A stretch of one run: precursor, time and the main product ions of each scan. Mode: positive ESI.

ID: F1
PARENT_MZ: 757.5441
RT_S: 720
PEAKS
80.948 / 38, 146.982 / 393, 184.073 / 1000, 185.079 / 46, 216.089 / 30, 217.199 / 40, 318.195 / 31, 369.344 / 45, 389.203 / 129, 391.210 / 110
551.512 / 88, 573.486 / 118, 574.480 / 56, 697.469 / 63, 697.528 / 30, 757.551 / 157

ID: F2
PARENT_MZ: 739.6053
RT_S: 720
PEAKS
171.120 / 32, 184.046 / 33, 184.075 / 141, 185.076 / 55, 191.107 / 33, 247.240 / 64, 273.172 / 31, 367.334 / 43, 383.329 / 1000, 384.337 / 549

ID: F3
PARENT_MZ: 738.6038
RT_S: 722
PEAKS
184.074 / 330, 185.079 / 52, 186.078 / 35, 369.355 / 52, 383.330 / 1000, 384.332 / 331, 385.338 / 38

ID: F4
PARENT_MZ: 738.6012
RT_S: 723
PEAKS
133.097 / 53, 161.136 / 61, 184.073 / 662, 185.072 / 134, 227.177 / 52, 233.228 / 68, 259.243 / 56, 294.243 / 46, 325.204 / 46, 367.319 / 72
383.270 / 106, 383.330 / 1000, 384.309 / 106, 384.341 / 280, 385.335 / 59, 599.518 / 46

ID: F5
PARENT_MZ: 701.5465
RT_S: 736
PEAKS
134.107 / 48, 184.033 / 79, 184.072 / 313, 185.073 / 53, 195.101 / 58, 196.099 / 44, 219.197 / 50, 315.156 / 66, 315.193 / 351, 316.193 / 197
333.206 / 1000, 334.170 / 44, 334.206 / 92, 335.213 / 62, 367.324 / 47, 683.534 / 79, 701.546 / 895

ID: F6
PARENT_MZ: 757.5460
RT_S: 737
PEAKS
124.996 / 48, 146.978 / 313, 147.983 / 39, 163.145 / 48, 184.074 / 1000, 185.079 / 51, 369.350 / 42, 371.191 / 72, 387.142 / 42, 387.176 / 76
389.194 / 253, 390.186 / 82, 391.206 / 110, 392.223 / 37, 551.502 / 98, 573.487 / 82, 574.482 / 35, 677.531 / 35, 697.484 / 151, 701.546 / 100
713.548 / 42, 757.545 / 319

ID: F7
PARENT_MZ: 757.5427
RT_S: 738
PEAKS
146.983 / 271, 184.073 / 1000, 185.078 / 59, 333.198 / 40, 369.359 / 42, 387.166 / 35, 389.196 / 363, 390.190 / 111, 391.201 / 116, 551.481 / 33
573.485 / 74, 574.484 / 35, 697.480 / 96, 698.487 / 46, 701.552 / 101, 702.547 / 37, 757.544 / 329

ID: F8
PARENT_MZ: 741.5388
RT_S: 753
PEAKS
135.118 / 70, 140.899 / 57, 149.127 / 55, 206.194 / 57, 207.215 / 58, 277.216 / 62, 369.360 / 95, 370.343 / 82, 373.195 / 1000, 374.201 / 280
375.225 / 72

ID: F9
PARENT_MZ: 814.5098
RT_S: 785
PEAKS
90.977 / 43, 146.980 / 96, 156.011 / 44, 164.007 / 117, 184.029 / 47, 184.072 / 1000, 185.078 / 90, 208.894 / 47, 264.267 / 44, 295.167 / 42
552.494 / 49, 573.479 / 52, 603.543 / 41, 628.536 / 64, 629.355 / 50, 629.473 / 42, 667.470 / 45, 671.488 / 42, 672.501 / 51, 697.461 / 50
751.532 / 44, 753.463 / 57, 756.529 / 130, 756.576 / 126, 757.561 / 75, 760.898 / 44, 810.558 / 51

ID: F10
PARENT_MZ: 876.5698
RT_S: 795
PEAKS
86.099 / 74, 146.982 / 62, 164.966 / 47, 184.027 / 81, 184.073 / 1000, 185.075 / 154, 207.999 / 148, 324.998 / 190, 479.333 / 48, 576.493 / 53
603.535 / 51, 673.533 / 46, 693.476 / 54, 808.596 / 110, 809.581 / 53, 820.503 / 57

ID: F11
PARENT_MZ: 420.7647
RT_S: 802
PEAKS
86.096 / 348, 125.001 / 232, 157.013 / 116, 163.014 / 518, 172.996 / 94, 174.989 / 140, 181.027 / 250, 184.072 / 646, 185.023 / 113, 189.007 / 276
191.000 / 104, 198.998 / 117, 199.028 / 189, 205.001 / 97, 215.020 / 94, 225.045 / 124, 227.034 / 126, 229.055 / 95, 243.068 / 113, 333.150 / 352
335.165 / 1000, 336.166 / 193, 337.170 / 216, 351.161 / 105, 353.173 / 99, 365.143 / 107, 375.219 / 100, 419.256 / 122

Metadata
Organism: Mus musculus
Acquired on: maXis
Study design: Blood samples from antibiotic-treated mice were profiled by mass spectrometry.
Method: maXis qTOF
Material: blood
Project: Antibiotic Mice blood 2.11.19
